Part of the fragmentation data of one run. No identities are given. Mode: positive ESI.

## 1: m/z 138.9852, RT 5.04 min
121.0464,"29"|120.9826,"44"|102.9690,"100"|84.9571,"27"

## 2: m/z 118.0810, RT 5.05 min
118.0839,"100"|106.5399,"24"

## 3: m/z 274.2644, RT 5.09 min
270.9545,"52"|261.0734,"62"|258.1330,"83"|256.2621,"82"|225.0322,"69"|131.1079,"56"|111.1148,"62"|87.0499,"100"

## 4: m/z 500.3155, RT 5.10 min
498.6616,"24"|497.1780,"25"|463.0943,"27"|447.8589,"22"|442.4866,"24"|414.3400,"27"|413.9312,"20"|413.8119,"21"|379.4599,"24"|340.9473,"31"|328.2403,"20"|322.0271,"36"|318.2949,"20"|302.8131,"35"|299.9051,"20"|280.9444,"29"|235.0839,"20"|223.1289,"28"|219.1326,"26"|216.1308,"29"|199.1580,"33"|177.1091,"41"|176.9899,"22"|175.1300,"23"|143.1055,"22"|133.0841,"100"|89.0573,"45"|87.0420,"36"

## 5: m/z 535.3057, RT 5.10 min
533.3628,"66"|533.3019,"100"|532.3162,"46"|519.3288,"52"|507.2812,"37"|502.3422,"29"|480.7633,"40"|468.0784,"29"|463.8252,"29"|426.7964,"29"|421.4592,"30"|417.2440,"39"|407.2203,"43"|383.2641,"32"|368.8063,"40"|344.2113,"39"|315.9131,"44"|237.1804,"30"|221.1459,"46"|191.1276,"34"|147.1107,"38"|134.0943,"33"|133.0872,"70"|117.0885,"38"|103.0710,"41"|89.0991,"39"|89.0458,"41"|87.0618,"40"

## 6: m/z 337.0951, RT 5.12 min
335.2255,"46"|335.1869,"65"|326.1078,"100"|319.1948,"63"|318.9220,"66"|300.9113,"81"|299.8998,"30"|292.8848,"29"|290.8981,"92"|263.0884,"50"|262.8764,"43"|261.1027,"42"|245.0748,"50"|236.8859,"73"|170.0281,"85"

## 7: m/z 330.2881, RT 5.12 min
328.1243,"4"|326.0580,"5"|323.1694,"6"|315.1655,"3"|313.9087,"8"|313.2953,"12"|313.1993,"7"|312.9270,"11"|312.3868,"8"|312.2892,"11"|311.9472,"4"|300.9136,"6"|295.2820,"23"|294.2789,"100"|293.3535,"7"|292.2598,"15"|277.2456,"6"|277.0948,"9"|276.2778,"6"|275.2523,"7"|264.2641,"15"|263.0820,"4"|259.2032,"8"|246.0728,"5"|211.2056,"8"|197.1157,"5"|149.0592,"8"|123.1122,"6"

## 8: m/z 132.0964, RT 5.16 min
132.0996,"100"|113.9803,"21"|113.9598,"15"|86.0833,"23"

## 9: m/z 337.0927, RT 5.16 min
335.2176,"83"|326.1622,"73"|319.2311,"46"|302.9651,"24"|300.2482,"76"|297.1368,"35"|295.9319,"47"|284.9678,"62"|267.8911,"100"|212.9157,"37"|193.0820,"47"|146.0354,"12"|95.0858,"68"

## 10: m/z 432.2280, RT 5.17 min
430.1779,"19"|427.3490,"18"|417.7131,"19"|416.2414,"15"|415.2078,"87"|403.2473,"15"|392.8822,"16"|388.8848,"20"|386.8864,"19"|375.2141,"19"|370.3514,"14"|367.6504,"19"|351.8603,"19"|350.1844,"35"|338.0773,"16"|334.9767,"27"|331.0699,"21"|310.3572,"21"|299.1438,"14"|281.1362,"52"|277.9038,"21"|144.9935,"19"|135.0853,"34"|133.1176,"20"|133.0650,"26"|129.0577,"21"|119.0864,"100"|105.0695,"25"

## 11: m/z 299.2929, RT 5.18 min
287.1143,"60"|286.9347,"61"|283.2781,"60"|282.8957,"61"|282.2871,"60"|280.9450,"39"|273.2191,"85"|270.9723,"91"|263.9010,"54"|263.8743,"75"|262.9049,"71"|256.8405,"63"|246.8831,"55"|245.0660,"40"|236.9066,"45"|225.2539,"29"|225.0630,"61"|217.0329,"26"|187.0963,"15"|170.1544,"100"|155.0892,"76"

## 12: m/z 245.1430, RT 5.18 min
236.0943,"20"|227.0004,"69"|213.9178,"41"|203.0408,"17"|187.0729,"70"|177.1027,"68"|169.8877,"15"|169.0671,"18"|135.0801,"100"|119.0868,"60"

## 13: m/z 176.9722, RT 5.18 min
176.9743,"18"|159.0123,"27"|158.9685,"40"|149.0573,"32"|121.0283,"100"|97.1045,"46"

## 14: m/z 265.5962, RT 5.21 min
263.9395,"37"|258.8431,"4"|255.0512,"27"|254.0970,"96"|252.0601,"35"|248.8955,"25"|247.1581,"29"|245.0958,"100"|238.2496,"29"|237.1533,"31"|236.9615,"24"|236.0861,"36"|227.0835,"26"|226.0503,"38"|219.1319,"19"|201.9131,"41"|175.0280,"12"|169.0475,"16"|135.8233,"8"|135.0829,"32"|99.0457,"40"

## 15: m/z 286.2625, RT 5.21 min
269.2694,"13"|268.7719,"1"|268.3066,"5"|268.2628,"100"|266.9151,"1"|265.9118,"6"|265.1475,"2"|264.9164,"3"|264.0197,"3"|251.2594,"4"|250.2573,"3"|238.2519,"6"|197.1828,"3"|163.9076,"5"|151.1093,"3"|138.9670,"3"|135.0872,"3"|121.1027,"4"

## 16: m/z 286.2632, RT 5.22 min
277.1566,"7"|276.2985,"3"|270.2658,"4"|270.2370,"5"|269.9569,"8"|269.2691,"10"|268.2613,"100"|268.1993,"7"|266.9428,"5"|265.1342,"10"|258.9092,"6"|250.2606,"7"|243.1353,"1"|238.2464,"2"|234.9051,"8"|227.1993,"6"|222.9222,"6"|218.1536,"8"|214.9152,"8"|199.1713,"1"|197.1824,"8"|135.0416,"6"|107.9529,"3"|106.0860,"30"|88.0707,"6"

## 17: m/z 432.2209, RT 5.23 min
430.3528,"62"|430.2678,"69"|420.8775,"85"|416.2908,"37"|415.2871,"52"|415.2151,"93"|409.1569,"49"|388.3271,"57"|383.3485,"68"|379.6660,"69"|372.3721,"52"|363.2500,"76"|356.0378,"18"|320.1100,"52"|315.8646,"70"|289.1360,"50"|287.9000,"84"|284.9622,"74"|280.8372,"79"|269.2640,"58"|227.1236,"55"|217.0797,"100"|206.0770,"71"|203.0999,"66"|194.9180,"96"|162.0396,"66"|135.0786,"20"

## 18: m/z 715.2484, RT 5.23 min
705.1312,"12"|624.4654,"12"|613.1030,"17"|560.3425,"10"|525.7667,"10"|481.7884,"10"|470.3212,"9"|409.2789,"13"|394.3153,"13"|393.3083,"32"|371.3208,"10"|327.1545,"12"|292.8850,"13"|283.1711,"13"|268.2590,"14"|247.1513,"9"|192.1095,"9"|189.0901,"11"|178.0501,"10"|177.1108,"17"|177.0521,"100"|175.0967,"18"|173.1355,"9"|147.0992,"10"|145.0288,"11"|137.0509,"11"|133.0868,"14"|103.0752,"11"

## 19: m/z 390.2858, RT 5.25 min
388.3055,"9"|387.8904,"15"|384.8677,"9"|383.3080,"23"|370.8810,"10"|368.8847,"26"|366.2349,"10"|363.2717,"10"|350.8668,"12"|343.1982,"12"|335.2993,"100"|314.8501,"9"|314.3226,"9"|310.9170,"29"|301.9430,"11"|298.1970,"12"|290.2472,"43"|283.0967,"14"|270.2784,"11"|269.2706,"47"|268.2656,"84"|236.8707,"10"|217.0810,"11"|189.0877,"10"|171.1338,"12"|158.9832,"14"|126.0559,"39"|110.0816,"10"

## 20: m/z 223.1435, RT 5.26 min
220.0787,"32"|214.1458,"100"|205.1366,"13"|196.9038,"33"|149.0210,"35"|95.0809,"14"

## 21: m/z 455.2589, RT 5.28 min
453.3272,"37"|428.8538,"51"|417.2910,"38"|411.0261,"57"|409.2828,"43"|399.8484,"58"|383.2904,"35"|362.2147,"36"|355.2087,"36"|353.2835,"40"|346.8742,"44"|339.8553,"48"|323.2496,"39"|322.3399,"63"|317.1646,"39"|312.0596,"63"|298.8475,"54"|273.8996,"51"|268.2585,"53"|236.1177,"37"|235.1569,"36"|193.0339,"41"|185.1076,"39"|148.0977,"42"|147.0804,"38"|121.1007,"49"|103.0730,"100"|99.0440,"39"

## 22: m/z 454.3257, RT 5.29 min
452.2635,"75"|445.2693,"82"|426.1619,"56"|408.3746,"65"|408.3393,"56"|394.8634,"61"|394.3326,"38"|384.3377,"40"|382.9872,"78"|368.8573,"80"|367.2635,"58"|365.1937,"92"|342.2926,"47"|330.9112,"69"|320.8737,"62"|311.1176,"55"|299.9143,"100"|291.8303,"65"|289.8566,"63"|279.0621,"44"|275.1168,"86"|264.8524,"70"|259.9087,"76"|255.0926,"39"|192.0787,"64"|182.0941,"79"|161.1405,"61"|129.0560,"68"

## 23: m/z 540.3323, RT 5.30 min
538.1840,"43"|533.3239,"36"|532.9815,"38"|530.8539,"49"|507.5040,"64"|493.2007,"33"|491.2817,"59"|481.2927,"36"|435.2693,"33"|429.3415,"57"|414.1655,"50"|412.2900,"35"|352.3663,"32"|291.1181,"39"|279.1088,"34"|233.1114,"39"|209.1427,"57"|209.1231,"38"|205.1441,"40"|203.1149,"44"|202.1201,"38"|147.1063,"37"|127.0763,"33"|117.0921,"57"|103.0752,"100"|93.0698,"53"|89.0583,"45"|87.0885,"51"

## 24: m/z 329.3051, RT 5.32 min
327.2703,"2"|327.0976,"7"|311.1251,"5"|310.9739,"1"|309.9052,"2"|307.8940,"6"|304.2537,"3"|298.1722,"6"|293.0859,"6"|289.1696,"6"|284.0923,"7"|282.8839,"9"|275.8905,"1"|269.2922,"5"|269.2621,"6"|268.2631,"100"|268.2267,"4"|255.0724,"6"|245.0687,"5"|242.0673,"3"|195.1099,"6"|191.1031,"5"|191.0252,"6"|95.0876,"5"

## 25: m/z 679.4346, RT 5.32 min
677.4906,"44"|676.5047,"31"|674.9455,"61"|664.9694,"46"|607.4396,"31"|601.8970,"34"|584.0961,"48"|580.4861,"100"|541.0366,"34"|540.7833,"56"|536.2957,"52"|531.2725,"33"|525.3174,"54"|504.2150,"35"|501.7881,"54"|498.3136,"51"|483.0596,"52"|481.7237,"79"|477.2148,"32"|470.3908,"35"|465.8052,"47"|453.2943,"59"|393.1843,"61"|338.9230,"42"|267.1632,"89"|177.1147,"34"|131.1210,"54"|90.0615,"63"

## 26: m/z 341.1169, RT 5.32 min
337.3886,"22"|326.8650,"10"|326.1334,"28"|326.0138,"19"|325.1910,"17"|323.1205,"100"|311.9027,"29"|308.8559,"25"|305.1003,"23"|294.8763,"23"|289.1180,"22"|285.1143,"26"|283.1651,"9"|279.1822,"25"|276.1591,"25"|264.9208,"28"|259.1582,"16"|247.2408,"27"|240.2358,"52"|223.9023,"9"|218.1237,"5"|208.9583,"30"|190.9523,"98"|156.9640,"24"|156.9338,"20"|154.9323,"65"|151.1541,"18"|136.9159,"20"

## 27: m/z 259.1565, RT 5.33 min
222.8645,"18"|212.8459,"78"|182.9767,"100"

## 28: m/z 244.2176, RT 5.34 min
229.2005,"11"|228.2000,"11"|227.1998,"100"|226.2175,"29"|216.1407,"7"|198.1503,"9"|183.1716,"27"|173.9898,"11"|152.1534,"11"|95.0834,"6"

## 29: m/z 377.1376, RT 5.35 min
366.8731,"4"|364.1610,"5"|361.1361,"7"|360.1458,"19"|359.3522,"7"|359.1398,"100"|343.1314,"8"|342.1318,"4"|341.1876,"4"|341.1310,"86"|325.1070,"4"|323.1159,"23"|316.1619,"5"|310.8583,"5"|306.1006,"4"|305.1077,"19"|300.1640,"5"|249.1519,"3"|191.9557,"4"|191.1444,"5"|190.9506,"27"|184.0922,"5"|173.1578,"5"|172.9407,"7"|156.9223,"5"|153.0854,"3"|136.9207,"3"|103.0692,"5"

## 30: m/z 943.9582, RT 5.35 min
865.4820,"64"|855.5521,"59"|812.4915,"67"|765.0237,"57"|743.3779,"70"|723.3656,"79"|721.4016,"81"|700.4079,"72"|679.3088,"58"|678.9792,"58"|676.4399,"55"|595.0057,"65"|551.1030,"58"|545.0215,"92"|533.2899,"57"|472.7538,"72"|441.0302,"71"|349.2157,"90"|344.8755,"58"|324.8299,"100"|313.3206,"65"|311.1341,"79"|299.0493,"60"|293.2104,"75"|272.8334,"80"|242.8799,"73"|224.1143,"73"|198.9576,"58"

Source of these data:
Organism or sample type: Homo sapiens
MS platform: maXis
Study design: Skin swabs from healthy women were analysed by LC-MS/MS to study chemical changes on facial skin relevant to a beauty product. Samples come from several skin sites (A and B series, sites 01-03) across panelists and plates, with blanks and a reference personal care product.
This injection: method: C18 reverse phase, ESI positive, maXis; material: facial skin swab; clinical group: healthy; extract: ethanol-water 1:1
Study: Shiseido skin samples
Tags: skin, beauty products
